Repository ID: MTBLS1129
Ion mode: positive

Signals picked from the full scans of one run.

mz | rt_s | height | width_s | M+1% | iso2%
231.911 | 4 | 4.7e3 | 16 | - | -
204.044 | 4 | 3.9e3 | 3 | - | -
325.919 | 4 | 3.0e3 | 7 | - | -
220.169 | 6 | 3.6e3 | 5 | - | -
263.932 | 6 | 3.1e3 | 13 | - | -
195.960 | 6 | 4.4e3 | 14 | - | -
216.089 | 7 | 3.0e3 | 5 | - | -
291.968 | 7 | 4.1e3 | 15 | - | -
230.893 | 8 | 3.8e3 | 11 | - | -
258.979 | 8 | 2.4e3 | 6 | - | -
357.082 | 10 | 3.7e3 | 10 | - | -
275.987 | 10 | 3.4e3 | 6 | - | -
126.989 | 11 | 2.9e3 | 14 | - | -
218.977 | 11 | 2.4e3 | 7 | - | -
271.920 | 12 | 3.9e3 | 6 | - | -
241.999 | 12 | 2.9e3 | 3 | - | -
158.961 | 14 | 5.6e3 | 8 | - | -
216.089 | 14 | 2.7e3 | 4 | - | -
177.949 | 14 | 3.2e3 | 4 | - | -
147.990 | 15 | 2.8e3 | 4 | - | -
325.923 | 15 | 3.0e3 | 7 | - | -
297.119 | 16 | 1.2e4 | 2 | - | -
139.988 | 16 | 1.5e4 | 2 | - | -
322.142 | 16 | 6.1e3 | 2 | - | -
98.961 | 16 | 4.3e3 | 2 | - | -
230.889 | 16 | 4.1e3 | 2 | - | -
324.137 | 16 | 2.4e3 | 2 | - | -
203.480 | 16 | 1.3e4 | 2 | - | -
293.123 | 16 | 1.3e4 | 3 | 15 | -
287.180 | 16 | 1.3e4 | 2 | 24 | -
304.169 | 16 | 9.2e3 | 2 | - | -
85.089 | 16 | 6.6e3 | 3 | - | -
230.119 | 17 | 4.6e3 | 2 | - | -
369.684 | 17 | 3.2e3 | 3 | - | -
319.162 | 17 | 2.5e3 | 2 | - | -
259.143 | 18 | 1.6e4 | 1 | - | -
307.148 | 18 | 9.5e3 | 2 | - | -
215.225 | 18 | 6.7e3 | 2 | - | -
100.548 | 18 | 8.6e3 | 2 | - | -
204.050 | 18 | 7.5e3 | 1 | 20 | -
145.008 | 18 | 7.0e3 | 1 | - | -
186.037 | 18 | 4.8e3 | 2 | - | -
168.566 | 18 | 3.7e3 | 2 | - | -
292.980 | 18 | 3.5e3 | 2 | - | -
387.938 | 18 | 3.3e3 | 2 | - | -
168.027 | 18 | 3.0e3 | 2 | - | -
199.612 | 18 | 3.0e3 | 2 | - | -
82.014 | 18 | 1.9e4 | 2 | - | -
151.036 | 18 | 1.9e4 | 2 | 17 | 16
225.991 | 18 | 1.6e4 | 2 | - | -
124.042 | 18 | 1.2e4 | 2 | - | -
216.953 | 18 | 1.1e4 | 2 | - | -
125.037 | 18 | 1.0e4 | 2 | - | -
178.123 | 18 | 8.1e3 | 2 | 20 | -
341.104 | 18 | 6.8e3 | 2 | - | -
182.963 | 18 | 5.8e3 | 1 | - | -
323.094 | 18 | 4.9e3 | 2 | - | -
372.263 | 18 | 4.9e3 | 2 | 20 | -
126.997 | 18 | 4.5e3 | 1 | - | -
186.635 | 18 | 4.4e3 | 2 | - | -
177.572 | 18 | 4.3e3 | 2 | - | -
300.080 | 18 | 4.1e3 | 1 | - | -
164.067 | 18 | 3.7e3 | 2 | - | -
371.961 | 18 | 3.6e3 | 1 | - | -
159.562 | 18 | 3.3e3 | 2 | - | -
328.902 | 18 | 2.8e3 | 2 | - | -
83.015 | 18 | 2.7e3 | 2 | - | -
149.952 | 18 | 2.6e3 | 2 | - | -
73.532 | 18 | 2.6e3 | 2 | - | -
100.024 | 18 | 2.4e3 | 2 | - | -
244.168 | 19 | 5.7e3 | 2 | - | -
222.156 | 19 | 3.7e3 | 2 | - | -
234.147 | 19 | 3.4e3 | 1 | - | -
84.081 | 19 | 1.6e4 | 1 | - | -
218.151 | 19 | 6.6e3 | 2 | - | -
171.150 | 19 | 5.3e3 | 3 | - | -
266.932 | 19 | 3.6e3 | 2 | - | -
540.976 | 19 | 1.2e4 | 1 | - | -
321.038 | 19 | 1.1e4 | 1 | - | -
556.950 | 19 | 1.1e4 | 1 | - | -
236.907 | 19 | 9.6e3 | 1 | - | -
424.898 | 19 | 6.0e3 | 1 | - | -
488.961 | 19 | 5.7e3 | 1 | - | -
418.882 | 19 | 2.4e3 | 1 | - | -
510.954 | 20 | 1.8e4 | 1 | - | -
327.056 | 20 | 1.6e4 | 1 | - | -
188.176 | 20 | 1.3e4 | 2 | - | -
226.952 | 20 | 1.2e4 | 1 | - | -
546.995 | 20 | 1.2e4 | 1 | - | -
456.849 | 20 | 1.2e4 | 1 | - | -
291.015 | 20 | 1.1e4 | 1 | - | -
189.162 | 20 | 1.1e4 | 2 | - | -
158.965 | 20 | 9.8e3 | 2 | - | -
361.002 | 20 | 8.8e3 | 1 | - | -
200.042 | 20 | 8.8e3 | 1 | - | -
646.930 | 20 | 8.5e3 | 1 | - | -
459.105 | 20 | 8.5e3 | 1 | - | -
322.870 | 20 | 8.3e3 | 1 | - | -
524.837 | 20 | 7.7e3 | 1 | - | -
472.824 | 20 | 7.2e3 | 1 | - | -
436.947 | 20 | 6.6e3 | 1 | - | -
540.814 | 20 | 6.6e3 | 1 | - | -
209.050 | 20 | 6.5e3 | 1 | - | -
608.800 | 20 | 5.4e3 | 1 | - | -
580.944 | 20 | 5.2e3 | 1 | - | -
376.975 | 20 | 5.2e3 | 2 | - | -
676.790 | 20 | 5.0e3 | 1 | - | -
388.861 | 20 | 4.6e3 | 1 | - | -
372.886 | 20 | 4.5e3 | 1 | - | -
338.847 | 20 | 4.0e3 | 1 | - | -
564.968 | 20 | 3.9e3 | 1 | - | -
178.058 | 20 | 3.9e3 | 2 | - | -
351.993 | 20 | 3.6e3 | 1 | - | -
608.955 | 20 | 3.4e3 | 3 | - | -
530.856 | 20 | 1.8e4 | 1 | - | -
480.840 | 20 | 1.8e4 | 1 | - | -
446.891 | 20 | 1.8e4 | 1 | - | -
378.904 | 20 | 1.7e4 | 1 | - | -
682.806 | 20 | 1.7e4 | 1 | - | -
646.764 | 20 | 1.6e4 | 1 | - | -
387.010 | 20 | 1.5e4 | 1 | - | -
766.769 | 20 | 1.5e4 | 1 | - | -
124.922 | 20 | 1.4e4 | 1 | - | -
598.844 | 20 | 1.3e4 | 1 | - | -
326.890 | 20 | 1.3e4 | 1 | - | -
714.755 | 20 | 1.3e4 | 1 | - | -
578.778 | 20 | 1.3e4 | 1 | - | -
358.838 | 20 | 1.3e4 | 1 | - | -
782.742 | 20 | 1.3e4 | 1 | - | -
412.851 | 20 | 1.2e4 | 1 | - | -
750.792 | 20 | 1.1e4 | 1 | - | -
106.950 | 20 | 9.1e3 | 2 | - | -
292.849 | 20 | 8.1e3 | 1 | - | -
464.866 | 20 | 7.6e3 | 1 | - | -
632.789 | 20 | 7.0e3 | 1 | - | -
596.917 | 20 | 4.1e3 | 1 | - | -
590.977 | 20 | 3.8e3 | 1 | - | -
571.936 | 20 | 2.5e3 | 2 | - | -
151.952 | 20 | 1.9e4 | 1 | - | -
255.896 | 20 | 1.7e4 | 1 | - | -
197.102 | 20 | 5.7e3 | 2 | - | -
179.092 | 20 | 3.8e3 | 2 | - | -
212.853 | 21 | 1.5e4 | 1 | - | -
213.077 | 21 | 1.4e4 | 2 | - | -
203.933 | 21 | 1.2e4 | 1 | - | -
364.908 | 21 | 1.6e4 | 2 | - | -
180.904 | 21 | 1.1e4 | 2 | - | -
164.931 | 21 | 3.9e3 | 1 | - | -
185.961 | 21 | 1.9e4 | 2 | - | -
110.071 | 21 | 1.8e4 | 2 | - | -
369.031 | 21 | 1.5e4 | 2 | - | -
353.055 | 21 | 1.2e4 | 1 | - | -
358.189 | 21 | 1.2e4 | 1 | - | -
399.146 | 21 | 1.2e4 | 2 | 19 | -
280.095 | 21 | 1.1e4 | 2 | - | -
162.957 | 21 | 1.0e4 | 2 | - | -
137.071 | 21 | 9.0e3 | 2 | - | -
385.002 | 21 | 6.9e3 | 1 | - | -
170.093 | 21 | 4.3e3 | 1 | - | -
336.012 | 21 | 4.1e3 | 2 | - | -
169.059 | 21 | 4.1e3 | 1 | - | -
157.109 | 21 | 3.8e3 | 2 | - | -
192.025 | 21 | 3.7e3 | 3 | - | -
151.048 | 21 | 3.7e3 | 2 | - | -
301.191 | 21 | 3.3e3 | 2 | - | -
241.032 | 22 | 1.9e4 | 2 | 9 | 18
320.978 | 22 | 1.4e4 | 3 | - | -
495.936 | 22 | 1.1e4 | 1 | - | -
479.961 | 22 | 9.9e3 | 1 | - | -
467.978 | 22 | 9.3e3 | 2 | - | -
430.017 | 22 | 9.1e3 | 2 | - | -
305.920 | 22 | 8.8e3 | 2 | - | -
124.999 | 22 | 8.2e3 | 1 | - | -
336.951 | 22 | 7.9e3 | 2 | - | -
305.004 | 22 | 7.4e3 | 3 | - | -
445.992 | 22 | 6.9e3 | 2 | - | -
483.951 | 22 | 6.4e3 | 2 | - | -
399.150 | 22 | 6.2e3 | 2 | 37 | -
331.198 | 22 | 5.8e3 | 2 | - | -
321.896 | 22 | 5.8e3 | 2 | - | -
452.000 | 22 | 5.7e3 | 2 | - | -
452.921 | 22 | 5.7e3 | 1 | - | -
263.015 | 22 | 5.6e3 | 3 | - | -
516.032 | 22 | 4.3e3 | 1 | - | -
164.009 | 22 | 4.1e3 | 1 | - | -
442.009 | 22 | 4.0e3 | 2 | - | -
630.950 | 22 | 4.0e3 | 1 | - | -
441.854 | 22 | 3.6e3 | 2 | - | -
334.957 | 22 | 3.5e3 | 1 | - | -
341.988 | 22 | 3.5e3 | 2 | - | -
497.934 | 22 | 3.2e3 | 1 | - | -
414.006 | 22 | 3.2e3 | 1 | - | -
290.149 | 22 | 3.1e3 | 1 | - | -
908.277 | 22 | 2.9e3 | 2 | - | -
402.967 | 22 | 2.5e3 | 3 | - | -
126.022 | 22 | 1.8e4 | 2 | - | -
304.163 | 22 | 1.6e4 | 2 | 14 | -
511.101 | 22 | 1.4e4 | 2 | 26 | -
84.044 | 22 | 1.3e4 | 2 | - | -
340.023 | 22 | 3.4e3 | 3 | - | -
425.879 | 22 | 2.6e3 | 2 | - | -
408.035 | 22 | 8.5e3 | 2 | - | -
315.205 | 22 | 5.4e3 | 3 | - | -
392.059 | 22 | 4.9e3 | 2 | - | -
324.051 | 22 | 4.6e3 | 2 | - | -
730.247 | 22 | 3.1e3 | 2 | - | -
221.187 | 22 | 3.1e3 | 2 | - | -
440.940 | 22 | 2.8e3 | 3 | - | -
80.974 | 22 | 2.4e3 | 2 | - | -
129.066 | 22 | 1.3e4 | 2 | - | -
114.067 | 22 | 1.2e4 | 2 | - | -
113.000 | 22 | 1.1e4 | 2 | - | -
171.150 | 22 | 1.0e4 | 2 | - | -
269.237 | 22 | 3.0e3 | 2 | - | -
264.121 | 23 | 1.9e4 | 2 | - | -
332.098 | 23 | 1.7e4 | 2 | 12 | -
449.081 | 23 | 6.1e3 | 2 | - | -
138.055 | 23 | 4.3e3 | 3 | - | -
262.107 | 23 | 3.3e3 | 2 | - | -
641.110 | 23 | 2.9e3 | 2 | - | -
584.166 | 23 | 2.8e3 | 2 | - | -
689.220 | 23 | 1.4e4 | 2 | - | -
244.082 | 23 | 1.3e4 | 2 | - | -
705.193 | 23 | 1.2e4 | 2 | 21 | 11
465.052 | 23 | 7.2e3 | 2 | - | -
317.195 | 23 | 5.5e3 | 2 | - | -
296.001 | 23 | 3.7e3 | 2 | - | -
329.196 | 23 | 3.6e3 | 2 | - | -
488.264 | 23 | 2.6e3 | 2 | - | -
245.080 | 23 | 2.4e3 | 2 | - | -
568.191 | 23 | 2.4e3 | 3 | - | -
345.216 | 23 | 1.8e4 | 2 | 16 | -
348.072 | 23 | 1.7e4 | 3 | - | -
247.044 | 23 | 1.7e4 | 3 | - | -
371.063 | 23 | 1.3e4 | 1 | - | -
272.173 | 23 | 1.1e4 | 2 | - | -
362.017 | 23 | 1.0e4 | 2 | - | -
403.089 | 23 | 9.2e3 | 2 | 13 | -
363.191 | 23 | 6.7e3 | 2 | - | -
314.085 | 23 | 6.0e3 | 2 | - | -
851.274 | 23 | 4.5e3 | 1 | - | -
369.252 | 23 | 4.2e3 | 2 | - | -
217.167 | 23 | 4.0e3 | 1 | - | -
374.218 | 23 | 3.9e3 | 3 | - | -
306.049 | 23 | 3.8e3 | 2 | - | -
311.970 | 23 | 3.6e3 | 5 | - | -
409.018 | 23 | 3.6e3 | 2 | - | -
546.310 | 23 | 3.6e3 | 2 | - | -
372.073 | 23 | 3.1e3 | 3 | - | -
375.227 | 23 | 2.9e3 | 3 | - | -
273.657 | 23 | 2.8e3 | 2 | - | -
231.101 | 23 | 2.6e3 | 3 | - | -
361.188 | 24 | 1.8e4 | 2 | 15 | -
112.050 | 24 | 1.5e4 | 2 | - | -
346.044 | 24 | 1.3e4 | 2 | - | -
176.038 | 24 | 9.8e3 | 2 | - | -
324.060 | 24 | 9.5e3 | 2 | - | -
428.290 | 24 | 8.1e3 | 1 | - | -
484.121 | 24 | 7.9e3 | 1 | - | -
343.211 | 24 | 7.8e3 | 2 | - | -
360.226 | 24 | 6.9e3 | 2 | - | -
263.018 | 24 | 5.7e3 | 2 | - | -
541.305 | 24 | 5.5e3 | 2 | - | -
330.061 | 24 | 4.5e3 | 2 | - | -
125.071 | 24 | 4.3e3 | 2 | - | -
88.022 | 24 | 3.5e3 | 2 | - | -
461.276 | 24 | 3.5e3 | 1 | - | -
169.135 | 24 | 3.4e3 | 1 | - | -
384.001 | 24 | 3.4e3 | 2 | - | -
373.221 | 24 | 3.2e3 | 2 | - | -
238.039 | 24 | 3.0e3 | 2 | - | -
234.911 | 24 | 2.9e3 | 5 | - | -
375.221 | 24 | 2.8e3 | 3 | - | -
194.050 | 24 | 2.5e3 | 2 | - | -
139.087 | 24 | 7.2e3 | 2 | - | -
186.112 | 24 | 6.6e3 | 2 | - | -
189.127 | 24 | 5.1e3 | 1 | - | -
174.150 | 24 | 5.0e3 | 2 | - | -
172.134 | 24 | 4.8e3 | 2 | - | -
234.134 | 24 | 4.3e3 | 3 | - | -
146.028 | 24 | 5.9e3 | 2 | - | -
271.154 | 24 | 5.3e3 | 2 | - | -
283.985 | 24 | 2.9e3 | 3 | - | -
145.050 | 25 | 9.4e3 | 2 | - | -
193.931 | 25 | 6.5e3 | 8 | - | -
270.955 | 25 | 6.5e3 | 3 | - | -
405.211 | 25 | 5.2e3 | 2 | 25 | -
275.936 | 25 | 4.2e3 | 3 | - | -
223.965 | 25 | 3.7e3 | 8 | - | -
207.986 | 25 | 3.1e3 | 9 | - | -
136.932 | 25 | 1.8e4 | 9 | - | -
316.999 | 25 | 5.4e3 | 6 | - | -
254.011 | 25 | 2.4e3 | 2 | - | -
218.154 | 25 | 3.7e3 | 4 | - | -
130.526 | 25 | 2.8e3 | 7 | - | -
163.972 | 25 | 2.4e3 | 5 | - | -
236.073 | 26 | 1.0e4 | 9 | - | -
265.026 | 26 | 9.4e3 | 7 | - | -
218.983 | 26 | 9.0e3 | 8 | - | -
147.114 | 26 | 3.1e3 | 6 | - | -
233.915 | 26 | 2.5e3 | 8 | - | -
249.049 | 26 | 2.5e3 | 3 | - | -
204.998 | 27 | 7.6e3 | 8 | - | -
172.977 | 27 | 3.4e3 | 5 | - | -
179.991 | 27 | 3.8e3 | 9 | - | -
223.005 | 27 | 3.8e3 | 2 | - | -
139.532 | 27 | 3.3e3 | 9 | - | -
161.982 | 27 | 4.4e3 | 2 | - | -
112.112 | 27 | 4.0e3 | 6 | - | -
112.007 | 27 | 2.8e3 | 5 | - | -
236.999 | 28 | 3.2e3 | 3 | - | -
646.046 | 28 | 2.5e3 | 5 | 26 | -
232.016 | 29 | 6.9e3 | 5 | - | -
129.138 | 29 | 6.7e3 | 8 | - | -
218.154 | 29 | 3.2e3 | 2 | - | -
123.040 | 30 | 5.8e3 | 7 | - | -
247.048 | 30 | 3.4e3 | 3 | - | -
266.892 | 30 | 2.5e3 | 7 | - | -
165.049 | 30 | 2.4e3 | 9 | - | -
223.005 | 30 | 3.6e3 | 3 | - | -
255.945 | 30 | 3.3e3 | 7 | - | -
142.977 | 30 | 3.2e3 | 5 | - | -
187.057 | 30 | 5.6e3 | 5 | - | -
257.979 | 30 | 3.0e3 | 4 | - | -
220.026 | 30 | 3.0e3 | 3 | - | -
159.970 | 31 | 9.1e3 | 6 | - | -
156.042 | 31 | 4.4e3 | 6 | 10 | -
88.025 | 31 | 2.4e3 | 8 | - | -
136.062 | 31 | 1.6e4 | 2 | - | -
159.027 | 31 | 5.2e3 | 3 | - | -
188.129 | 31 | 4.2e3 | 4 | - | -
255.003 | 31 | 3.9e3 | 3 | - | -
77.039 | 31 | 1.1e4 | 2 | - | -
131.086 | 31 | 1.0e4 | 1 | - | -
151.035 | 31 | 5.9e3 | 3 | - | -
280.097 | 31 | 5.5e3 | 2 | - | -
345.214 | 31 | 2.5e3 | 2 | - | -
202.039 | 32 | 7.5e3 | 2 | - | -
118.086 | 32 | 5.0e3 | 2 | - | -
182.986 | 32 | 2.5e3 | 8 | - | -
258.946 | 32 | 4.2e3 | 1 | - | -
186.113 | 32 | 1.2e4 | 2 | - | -
189.123 | 32 | 6.8e3 | 1 | - | -
266.073 | 32 | 6.1e3 | 1 | - | -
484.118 | 32 | 5.3e3 | 1 | - | -
196.986 | 32 | 5.1e3 | 2 | - | -
515.146 | 32 | 3.8e3 | 2 | - | -
113.035 | 33 | 1.9e4 | 2 | - | -
361.183 | 33 | 1.7e4 | 2 | 14 | -
324.059 | 33 | 1.1e4 | 2 | - | -
346.037 | 33 | 8.4e3 | 2 | - | -
362.010 | 33 | 7.8e3 | 3 | - | -
371.114 | 33 | 4.9e3 | 2 | - | -
368.988 | 33 | 4.5e3 | 2 | - | -
172.132 | 33 | 3.7e3 | 1 | - | -
421.044 | 33 | 3.6e3 | 2 | - | -
125.070 | 33 | 3.1e3 | 4 | - | -
596.170 | 33 | 3.0e3 | 2 | 21 | -
313.046 | 33 | 2.6e3 | 2 | - | -
174.149 | 33 | 5.0e3 | 2 | - | -
218.151 | 33 | 3.7e3 | 6 | - | -
272.169 | 33 | 2.7e3 | 2 | - | -
170.012 | 33 | 1.9e4 | 3 | - | -
110.010 | 33 | 1.5e4 | 9 | - | -
226.961 | 33 | 1.4e4 | 3 | - | -
152.003 | 33 | 1.4e4 | 2 | 6 | -
278.054 | 33 | 1.3e4 | 2 | - | -
201.007 | 33 | 1.2e4 | 2 | - | -
110.975 | 33 | 1.0e4 | 3 | - | -
234.028 | 33 | 1.0e4 | 4 | - | -
247.057 | 33 | 1.0e4 | 3 | - | -
309.049 | 33 | 9.0e3 | 2 | 8 | -
136.024 | 33 | 8.9e3 | 2 | - | -
206.032 | 33 | 7.4e3 | 2 | - | -
154.034 | 33 | 4.9e3 | 2 | - | -
173.010 | 33 | 4.8e3 | 2 | - | -
365.007 | 33 | 4.7e3 | 2 | - | -
459.009 | 33 | 3.8e3 | 2 | - | -
252.988 | 33 | 3.5e3 | 3 | - | -
316.989 | 33 | 3.4e3 | 3 | - | -
414.981 | 33 | 2.5e3 | 3 | - | -
346.997 | 34 | 1.7e4 | 3 | - | -
393.001 | 34 | 6.5e3 | 3 | - | -
145.050 | 34 | 5.6e3 | 3 | - | -
297.015 | 34 | 3.7e3 | 2 | - | -
231.082 | 34 | 3.4e3 | 2 | - | -
320.978 | 34 | 3.3e3 | 3 | - | -
353.012 | 34 | 3.0e3 | 2 | - | -
354.938 | 34 | 2.9e3 | 3 | - | -
244.971 | 34 | 2.7e3 | 2 | - | -
408.973 | 34 | 2.7e3 | 2 | - | -
142.978 | 34 | 2.5e3 | 3 | - | -
183.008 | 34 | 2.4e3 | 2 | - | -
144.102 | 34 | 2.4e3 | 3 | - | -
302.972 | 34 | 1.0e4 | 3 | 12 | -
158.505 | 34 | 5.2e3 | 3 | - | -
377.025 | 34 | 4.0e3 | 2 | - | -
134.118 | 34 | 1.4e4 | 3 | - | -
302.967 | 34 | 9.9e3 | 3 | 12 | -
96.045 | 34 | 3.9e3 | 2 | - | -
